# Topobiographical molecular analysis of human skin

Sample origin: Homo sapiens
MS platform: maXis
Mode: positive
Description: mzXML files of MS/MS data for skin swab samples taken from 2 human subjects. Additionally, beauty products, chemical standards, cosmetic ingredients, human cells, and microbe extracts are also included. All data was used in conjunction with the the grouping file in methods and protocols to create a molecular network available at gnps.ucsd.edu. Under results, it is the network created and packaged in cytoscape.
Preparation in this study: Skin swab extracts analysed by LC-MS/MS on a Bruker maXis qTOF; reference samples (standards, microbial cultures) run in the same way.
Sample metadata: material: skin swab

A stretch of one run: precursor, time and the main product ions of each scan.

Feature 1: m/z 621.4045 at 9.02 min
M/Z,rel. int.
365.130,100
337.104,94
619.517,65
601.468,58
271.257,53
618.482,48
618.420,44
233.170,42
243.173,42
269.710,42
237.254,40
291.080,40
394.308,40
329.161,39
338.105,39
369.140,39
386.741,39
415.327,39
452.847,39
619.424,39
153.158,37
159.143,37
270.223,37
310.224,37
201.107,35
291.205,35
298.734,35
364.195,35

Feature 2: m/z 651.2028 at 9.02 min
M/Z,rel. int.
337.103,100
338.106,27
339.112,5
649.538,5

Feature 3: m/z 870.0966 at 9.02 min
M/Z,rel. int.
867.656,100
868.158,95
173.152,33
289.233,19
117.087,19
115.111,18
255.230,16
197.107,14
232.201,14
174.154,13
365.137,12
546.372,11
868.374,11
362.907,9
290.239,9
291.242,9
786.325,9
251.162,8
275.201,8
500.083,8
157.120,8
167.069,8
233.173,8
305.228,8
482.257,8
135.062,8
223.144,8
273.176,8

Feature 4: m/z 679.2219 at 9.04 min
M/Z,rel. int.
365.134,100
337.102,44
663.450,33
439.202,22
383.138,20
366.137,19
664.452,15
327.075,11
338.105,10
495.264,10
440.206,5
283.261,4
384.143,4
367.139,3
607.392,3

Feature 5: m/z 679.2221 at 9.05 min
M/Z,rel. int.
365.133,100
337.103,43
366.136,23
663.453,21
664.457,12
383.138,10
338.106,9
439.201,7
283.261,7
327.076,6
495.264,4
496.264,4

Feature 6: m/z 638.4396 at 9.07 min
M/Z,rel. int.
635.487,100
635.988,98
636.491,41
173.153,21
627.473,21
626.978,19
627.975,13
115.111,7
630.453,7
629.958,7
231.194,7
269.714,6
117.092,6
365.131,6
233.173,5
330.233,5
366.134,5
629.451,5
337.095,5
298.735,4
635.563,4
636.849,4
175.132,4
214.160,4
630.956,4
331.239,4
338.104,4
367.270,4

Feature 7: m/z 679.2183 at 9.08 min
M/Z,rel. int.
365.134,100
337.103,45
366.136,16
663.452,8
338.105,7
283.260,6
383.137,6
664.455,5
327.077,4
439.200,4
676.602,3

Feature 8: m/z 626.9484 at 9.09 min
M/Z,rel. int.
173.151,100
327.762,54
233.170,45
214.153,41
283.261,40
624.789,37
231.194,34
243.173,34
115.109,33
624.455,29
298.742,29
269.717,28
309.271,26
330.237,26
289.235,22
405.320,21
624.419,21
625.124,21
301.213,21
234.177,20
251.192,20
117.091,20
232.197,19
337.108,18
388.274,16
579.439,16
623.528,16
542.420,16

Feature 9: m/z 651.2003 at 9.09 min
M/Z,rel. int.
337.102,100
338.105,21
649.516,9
649.534,7
339.105,4

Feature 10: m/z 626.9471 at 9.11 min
M/Z,rel. int.
173.152,100
298.741,27
115.110,25
231.192,25
175.130,22
243.175,21
117.089,18
289.236,17
233.172,16
327.758,16
241.194,16
174.154,15
214.153,14
405.317,14
624.795,14
301.215,14
270.216,14
269.716,12
624.437,11
281.247,11
429.277,10
283.253,10
359.254,10
272.195,10
423.834,9
623.453,9
270.717,9
309.273,8

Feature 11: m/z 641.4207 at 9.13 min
M/Z,rel. int.
638.468,100
637.964,81
638.967,43
639.472,16
115.110,6
173.151,5
629.948,5
629.451,4
630.459,4
231.195,4
638.534,4
214.152,3

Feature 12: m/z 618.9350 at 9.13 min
M/Z,rel. int.
616.473,100
617.284,69
231.191,65
366.137,47
599.449,47
115.108,45
310.282,44
617.430,42
327.248,40
616.924,39
129.053,34
175.131,34
233.171,33
360.161,33
328.257,32
365.133,30
111.040,29
311.296,28
337.105,28
616.587,26
363.213,25
185.133,25
269.717,24
380.952,24
496.284,24
291.221,23
416.332,23
523.406,23

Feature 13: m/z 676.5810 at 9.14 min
M/Z,rel. int.
365.133,100
337.101,44
366.136,15
283.262,11
338.105,7
284.264,4

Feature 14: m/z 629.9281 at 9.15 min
M/Z,rel. int.
627.476,100
626.976,83
173.152,75
283.261,70
627.974,63
231.192,46
289.233,28
115.110,25
269.719,25
233.173,24
272.197,22
298.738,21
270.219,20
214.154,19
327.758,15
301.714,14
115.074,14
347.276,13
174.154,13
243.175,12
284.260,12
272.695,11
429.278,10
117.090,10
185.134,9
270.718,9
599.461,9
301.215,9

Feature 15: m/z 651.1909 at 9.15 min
M/Z,rel. int.
337.102,100
338.107,23
649.506,7
365.135,6

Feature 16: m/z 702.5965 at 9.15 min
M/Z,rel. int.
365.135,100
309.276,33
310.280,11
163.073,8
269.242,7
283.260,6
105.031,5
270.247,5
233.174,4
366.142,4
311.286,4
699.472,3
308.266,3
343.155,3

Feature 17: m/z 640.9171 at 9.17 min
M/Z,rel. int.
638.466,100
637.965,89
638.967,52
173.151,9
629.951,9
629.449,7
638.538,6
637.532,5
214.152,4
330.235,3
337.108,3

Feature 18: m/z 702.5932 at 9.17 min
M/Z,rel. int.
365.134,100
309.276,46
269.240,10
310.280,10
343.147,8
311.284,7
105.031,6
685.570,6
163.075,5
270.247,5
283.260,5
337.104,4
700.509,4
243.173,4
315.275,4
366.140,4
107.085,4
97.063,3
293.231,3
700.586,3
176.132,3
207.137,3
117.089,3

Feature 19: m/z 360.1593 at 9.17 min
M/Z,rel. int.
163.074,100
105.032,26
164.077,13

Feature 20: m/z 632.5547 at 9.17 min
M/Z,rel. int.
173.151,100
283.261,67
231.195,43
115.110,41
233.172,39
269.717,30
405.319,28
347.277,26
174.156,24
289.236,23
327.755,23
626.978,23
232.188,21
117.090,20
270.219,20
214.155,19
284.260,19
241.200,19
298.737,17
627.473,17
337.101,16
299.239,16
349.262,16
175.130,13
309.218,12
341.262,12
406.319,12
538.434,10

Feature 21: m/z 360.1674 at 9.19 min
M/Z,rel. int.
163.074,100
105.033,34
164.077,11
106.036,4

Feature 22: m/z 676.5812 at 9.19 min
M/Z,rel. int.
365.133,100
337.103,61
366.136,18
283.261,18
338.105,6
284.261,3

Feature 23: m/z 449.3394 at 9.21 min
M/Z,rel. int.
365.130,100
139.070,39
365.197,39
429.254,39
433.202,39
123.942,37
141.164,37
251.209,37
329.832,37
442.691,37
163.074,35
383.362,35
366.144,30
435.372,26

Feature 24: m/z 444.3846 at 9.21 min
M/Z,rel. int.
309.276,100
427.376,15
310.278,14
145.125,9
442.306,6
107.968,6
272.086,6
141.110,5
239.141,5
111.116,5
177.091,5
109.096,5
163.127,5
337.119,5
97.100,5
223.896,4
357.326,4
387.116,4
427.731,4
131.071,4
175.015,4
211.059,4
228.952,4
425.288,4
429.385,4
444.390,3

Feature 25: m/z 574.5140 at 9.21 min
M/Z,rel. int.
283.259,100
337.104,32
261.107,26
365.134,22
227.198,20
557.510,19
269.244,18
284.266,17
255.229,15
558.517,15
262.106,15
429.225,14
226.938,11
338.110,10
490.143,10
105.030,10
201.073,10
263.236,10
359.189,10
262.250,9
528.211,9
96.088,9
134.068,9
250.904,9
370.249,9
107.970,9
270.975,9
276.161,8

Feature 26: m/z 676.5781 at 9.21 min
M/Z,rel. int.
365.134,100
337.103,55
366.138,19
283.262,17
338.106,11
284.263,9

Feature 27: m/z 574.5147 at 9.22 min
M/Z,rel. int.
283.259,100
255.230,43
557.510,33
337.105,32
227.197,27
261.104,19
269.242,19
284.261,16
256.229,15
365.129,14
116.076,11
558.509,11
307.188,11
117.097,11
557.427,11
173.152,10
282.947,10
95.083,9
117.066,9
236.152,9
262.114,9
309.236,9
366.148,9
571.289,9
571.477,9
197.188,9
231.051,8
572.920,8

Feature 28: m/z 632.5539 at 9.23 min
M/Z,rel. int.
283.259,100
284.265,33
341.265,29
613.469,24
630.488,15
173.155,12
327.751,12
297.278,11
487.323,10
337.105,10
365.134,9
433.354,9
332.241,9
255.191,9
291.161,9
319.753,9
271.299,9
115.112,8
129.055,8
233.172,8
626.975,8
366.140,8
117.091,8
469.312,8
241.211,7
614.583,7
216.135,7
112.084,7

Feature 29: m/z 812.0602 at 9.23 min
M/Z,rel. int.
809.611,100
810.113,85
283.261,25
173.152,24
233.176,23
365.135,22
809.538,19
115.110,17
808.680,14
175.131,13
366.137,11
231.190,11
727.421,10
95.083,10
190.149,9
808.520,9
157.123,9
117.085,8
192.939,8
495.364,8
808.087,8
327.759,8
475.283,8
265.162,8
277.136,8
299.236,8
359.215,8
407.290,8

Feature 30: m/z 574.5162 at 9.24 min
M/Z,rel. int.
283.261,100
227.200,38
255.230,34
365.133,28
337.101,23
284.264,17
269.245,15
261.110,12
338.104,10
557.510,8
367.164,8
558.520,8
115.050,6
366.153,6
572.396,6
315.152,6
333.308,6
339.108,6
375.304,6
472.003,6
133.084,5
255.186,5
265.220,5
313.263,5
535.358,5
537.466,5
141.089,5
181.084,5
